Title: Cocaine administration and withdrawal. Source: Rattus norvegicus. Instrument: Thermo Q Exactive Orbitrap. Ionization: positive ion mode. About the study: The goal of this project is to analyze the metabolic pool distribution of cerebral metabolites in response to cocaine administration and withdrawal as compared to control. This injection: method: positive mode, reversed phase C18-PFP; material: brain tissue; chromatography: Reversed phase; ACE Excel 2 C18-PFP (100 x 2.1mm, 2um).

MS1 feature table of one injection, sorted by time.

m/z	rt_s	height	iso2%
641.6	314	3.5e4	-
461.3	314	9.2e4	-
105.0	314	7.4e4	-
420.1	314	6.3e4	-
392.2	314	5.7e4	-
451.1	314	5.1e4	-
476.1	314	4.9e4	-
445.3	314	4.5e4	-
429.4	314	4.4e4	-
144.4	314	3.8e4	-
421.2	314	3.7e4	-
469.2	314	3.6e4	-
465.2	314	3.5e4	-
640.3	314	3.3e4	-
508.3	314	3.1e4	-
329.3	315	6.2e4	-
299.3	315	9.6e4	-
654.9	315	6.3e4	-
646.1	315	5.3e4	-
255.2	315	4.7e4	-
417.2	315	4.2e4	-
219.3	315	4.1e4	-
684.2	315	3.5e4	-
616.0	315	3.1e4	-
271.3	316	6.1e4	-
613.8	316	3.8e4	-
568.6	316	3.1e4	-
359.1	316	3.0e4	-
399.2	316	6.3e4	-
538.2	316	5.2e4	-
274.2	316	4.1e4	-
398.5	317	3.0e4	-
653.7	317	3.0e4	-
464.2	317	3.3e4	-
167.1	317	8.1e4	-
340.1	317	7.7e4	-
345.3	317	5.6e4	-
691.5	317	3.8e4	-
636.5	317	3.5e4	-
568.3	317	3.2e4	-
631.2	318	3.5e4	-
619.5	318	3.1e4	-
310.2	318	4.4e4	-
268.4	318	3.9e4	-
638.4	318	3.0e4	-
273.2	319	7.5e4	-
293.2	319	4.1e4	-
643.2	319	4.0e4	-
264.2	319	3.9e4	-
308.3	319	3.7e4	-
621.5	319	3.7e4	-
269.2	319	4.0e4	-
257.0	320	1.0e5	-
718.3	320	5.7e4	-
550.7	320	1.2e5	-
309.3	320	9.0e4	-
287.1	320	7.1e4	-
312.2	321	5.9e4	-
356.3	321	4.3e4	-
297.2	321	4.1e4	-
576.5	321	4.0e4	-
444.2	321	8.1e4	-
550.4	321	6.7e4	-
405.4	321	6.0e4	-
532.4	321	5.6e4	-
638.5	321	4.4e4	-
488.3	321	4.2e4	-
489.5	321	3.4e4	-
620.4	321	3.2e4	-
288.8	322	9.7e4	-
564.3	322	8.8e4	-
541.3	322	6.3e4	-
637.5	322	5.8e4	-
659.3	322	3.4e4	-
497.2	322	1.0e5	-
244.2	322	8.8e4	-
246.2	322	7.9e4	-
500.2	322	7.8e4	-
548.2	322	6.5e4	-
464.3	322	6.1e4	-
537.5	322	5.9e4	-
254.4	322	5.9e4	-
501.3	322	5.6e4	-
245.2	322	5.0e4	-
471.4	322	4.5e4	-
228.3	322	4.3e4	-
360.7	322	3.3e4	-
602.1	322	3.3e4	-
597.6	322	3.2e4	-
481.8	322	3.0e4	-
237.1	322	7.0e4	-
236.3	322	6.9e4	-
518.3	322	4.5e4	-
491.2	322	4.5e4	-
517.4	322	3.8e4	-
477.2	322	3.1e4	-
536.2	323	5.9e4	-
614.3	323	4.6e4	-
271.2	323	3.4e4	-
790.4	323	3.6e4	-
